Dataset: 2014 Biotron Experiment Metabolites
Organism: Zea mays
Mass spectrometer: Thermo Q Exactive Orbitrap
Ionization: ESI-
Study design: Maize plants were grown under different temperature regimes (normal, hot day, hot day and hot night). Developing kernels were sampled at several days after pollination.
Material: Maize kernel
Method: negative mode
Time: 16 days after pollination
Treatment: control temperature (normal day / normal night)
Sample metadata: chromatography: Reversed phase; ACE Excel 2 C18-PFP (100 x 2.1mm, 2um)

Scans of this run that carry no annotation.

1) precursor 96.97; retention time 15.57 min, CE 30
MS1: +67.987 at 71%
strong (>30%): 78.959
medium (5-30%): 96.969

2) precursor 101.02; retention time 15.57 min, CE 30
strong (>30%): 59.013 73.029
medium (5-30%): 57.034 71.013

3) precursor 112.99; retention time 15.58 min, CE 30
strong (>30%): 68.995
weak (<5%): 84.990

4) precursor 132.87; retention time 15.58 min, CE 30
strong (>30%): 132.868
medium (5-30%): 115.004
weak (<5%): 56.071 61.051 71.013 72.992 77.903 84.003

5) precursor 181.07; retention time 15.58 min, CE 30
strong (>30%): 112.985
medium (5-30%): 101.024 181.072
weak (<5%): 71.013 89.024

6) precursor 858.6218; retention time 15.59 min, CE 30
strong (>30%): 279.233
medium (5-30%): 168.044 241.013 280.237 281.250 311.295

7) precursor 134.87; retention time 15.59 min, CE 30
strong (>30%): 115.021

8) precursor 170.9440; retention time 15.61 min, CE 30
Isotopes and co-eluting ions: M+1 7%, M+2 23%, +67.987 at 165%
strong (>30%): 102.956
medium (5-30%): 103.040 127.076

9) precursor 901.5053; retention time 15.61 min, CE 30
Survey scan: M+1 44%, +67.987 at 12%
strong (>30%): 112.986 241.013 255.233 279.233 833.519
medium (5-30%): 78.958 152.996 223.001 297.039 382.333 391.227 553.275
weak (<5%): 68.995 337.373 680.556

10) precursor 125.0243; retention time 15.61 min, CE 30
strong (>30%): 96.960 125.024
medium (5-30%): 66.885 69.796 120.453

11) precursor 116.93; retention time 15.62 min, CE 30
strong (>30%): 116.928
medium (5-30%): 73.029 99.926
weak (<5%): 59.013 71.013 89.014 102.956

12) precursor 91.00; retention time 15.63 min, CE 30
strong (>30%): 62.341 63.870

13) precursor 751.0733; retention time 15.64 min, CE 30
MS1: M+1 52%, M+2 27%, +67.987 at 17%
strong (>30%): 156.943
medium (5-30%): 169.027 176.950 181.008 189.033 230.962 323.017 400.998 419.007

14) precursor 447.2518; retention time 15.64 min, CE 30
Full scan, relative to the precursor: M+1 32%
strong (>30%): 279.233
medium (5-30%): 167.012 280.236

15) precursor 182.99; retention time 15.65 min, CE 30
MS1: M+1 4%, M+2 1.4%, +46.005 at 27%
strong (>30%): 112.985
medium (5-30%): 68.995

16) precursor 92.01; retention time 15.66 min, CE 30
strong (>30%): 65.014
medium (5-30%): 71.425

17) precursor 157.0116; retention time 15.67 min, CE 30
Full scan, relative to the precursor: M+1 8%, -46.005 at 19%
strong (>30%): 89.024

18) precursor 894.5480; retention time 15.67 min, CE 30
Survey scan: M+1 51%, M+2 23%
strong (>30%): 112.986
medium (5-30%): 279.234

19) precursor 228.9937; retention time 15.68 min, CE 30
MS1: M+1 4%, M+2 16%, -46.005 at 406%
strong (>30%): 112.986 182.989
medium (5-30%): 68.995

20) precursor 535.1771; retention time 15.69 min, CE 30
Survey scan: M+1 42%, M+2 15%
strong (>30%): 98.972 469.168
medium (5-30%): 96.976 96.993 213.981 350.664 400.897 449.162 470.169

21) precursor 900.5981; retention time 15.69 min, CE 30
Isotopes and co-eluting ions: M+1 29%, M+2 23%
strong (>30%): 112.986 279.233
medium (5-30%): 68.995 92.110 152.996 241.012 255.233 391.228 553.279 833.513
weak (<5%): 382.332 501.104 577.295

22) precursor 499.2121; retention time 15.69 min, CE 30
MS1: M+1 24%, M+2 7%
strong (>30%): 66.027 100.889 102.007 112.985 316.903 395.210 460.298 480.077 493.400

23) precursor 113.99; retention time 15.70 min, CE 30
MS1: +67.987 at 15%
strong (>30%): 68.995
weak (<5%): 84.990

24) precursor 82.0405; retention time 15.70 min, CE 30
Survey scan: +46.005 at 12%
strong (>30%): 82.041
medium (5-30%): 56.425 58.130 62.227 63.216

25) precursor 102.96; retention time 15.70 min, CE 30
strong (>30%): 59.013 74.961 83.950 91.060

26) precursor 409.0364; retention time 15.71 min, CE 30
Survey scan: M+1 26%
strong (>30%): 96.976 98.972 323.018
medium (5-30%): 92.110 169.027 322.257 324.020 343.026 364.078
weak (<5%): 69.044 104.116 152.996

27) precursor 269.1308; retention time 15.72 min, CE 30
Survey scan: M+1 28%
strong (>30%): 62.963 269.131
weak (<5%): 89.024

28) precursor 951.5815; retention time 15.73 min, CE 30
strong (>30%): 165.041 255.234 358.744 465.957 573.212

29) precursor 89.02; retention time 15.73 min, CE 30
strong (>30%): 89.024
weak (<5%): 59.013 71.013 85.043

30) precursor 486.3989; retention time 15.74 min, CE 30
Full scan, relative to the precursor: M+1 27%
strong (>30%): 74.061 75.967 299.038 357.436

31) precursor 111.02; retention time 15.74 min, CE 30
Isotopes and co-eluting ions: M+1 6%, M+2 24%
strong (>30%): 59.013
medium (5-30%): 111.020

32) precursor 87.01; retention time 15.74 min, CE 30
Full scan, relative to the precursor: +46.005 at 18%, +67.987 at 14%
strong (>30%): 87.008
medium (5-30%): 52.793 67.869

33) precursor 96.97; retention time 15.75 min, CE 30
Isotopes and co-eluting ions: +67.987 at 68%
strong (>30%): 78.958
medium (5-30%): 96.969

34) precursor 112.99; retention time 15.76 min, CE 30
strong (>30%): 68.995

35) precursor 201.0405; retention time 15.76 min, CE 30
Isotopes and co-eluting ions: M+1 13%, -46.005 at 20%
strong (>30%): 61.954 77.916 89.024 111.009 128.035 133.941 198.179 201.041

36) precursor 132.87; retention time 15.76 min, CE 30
strong (>30%): 132.868
weak (<5%): 68.995 71.013 112.985 115.004

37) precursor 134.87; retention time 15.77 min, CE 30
strong (>30%): 107.037 115.020

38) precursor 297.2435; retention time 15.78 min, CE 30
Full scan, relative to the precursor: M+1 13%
strong (>30%): 297.243
medium (5-30%): 74.037 83.050 92.110 279.231
weak (<5%): 182.228

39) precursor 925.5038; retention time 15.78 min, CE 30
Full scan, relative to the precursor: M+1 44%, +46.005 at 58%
strong (>30%): 241.012 279.233
medium (5-30%): 78.958 112.985 152.996 223.001 255.233 280.237 415.226 577.281 857.514
weak (<5%): 234.158 856.661

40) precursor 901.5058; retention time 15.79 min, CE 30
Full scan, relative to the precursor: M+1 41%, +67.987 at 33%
strong (>30%): 112.986 241.013 255.233 279.233 833.521
medium (5-30%): 152.996 223.001 279.260 297.037 391.224 553.279 571.285 834.517
weak (<5%): 78.958 504.611 846.801

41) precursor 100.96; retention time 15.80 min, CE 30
strong (>30%): 100.961
medium (5-30%): 73.029
weak (<5%): 59.013

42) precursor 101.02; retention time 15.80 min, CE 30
strong (>30%): 59.013 73.029
medium (5-30%): 57.034 58.029

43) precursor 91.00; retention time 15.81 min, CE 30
strong (>30%): 82.731 84.295

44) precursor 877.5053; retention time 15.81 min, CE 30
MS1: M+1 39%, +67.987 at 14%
strong (>30%): 241.013 255.233 809.522
medium (5-30%): 92.110 152.996 223.001 297.040 391.227 553.275 581.522
weak (<5%): 78.958 97.047 237.170

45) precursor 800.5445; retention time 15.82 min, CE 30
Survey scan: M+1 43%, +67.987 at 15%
strong (>30%): 255.233 277.217
medium (5-30%): 253.216 278.220 279.232
weak (<5%): 92.111

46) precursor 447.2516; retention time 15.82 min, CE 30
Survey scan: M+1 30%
strong (>30%): 279.233
medium (5-30%): 167.012 280.237

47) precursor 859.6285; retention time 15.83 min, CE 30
strong (>30%): 279.233 280.236
medium (5-30%): 78.958 152.996 168.044 223.001 241.011 281.247 311.296 312.299 416.227

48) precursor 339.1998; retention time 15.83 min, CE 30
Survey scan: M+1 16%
strong (>30%): 339.201
medium (5-30%): 271.229
weak (<5%): 105.105 256.825 275.290

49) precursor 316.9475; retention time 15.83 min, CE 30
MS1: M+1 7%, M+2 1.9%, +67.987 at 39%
strong (>30%): 112.985

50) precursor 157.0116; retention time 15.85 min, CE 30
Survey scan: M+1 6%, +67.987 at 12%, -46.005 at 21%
strong (>30%): 89.024

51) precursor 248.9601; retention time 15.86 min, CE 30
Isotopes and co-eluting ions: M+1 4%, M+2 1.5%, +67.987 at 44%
strong (>30%): 112.986
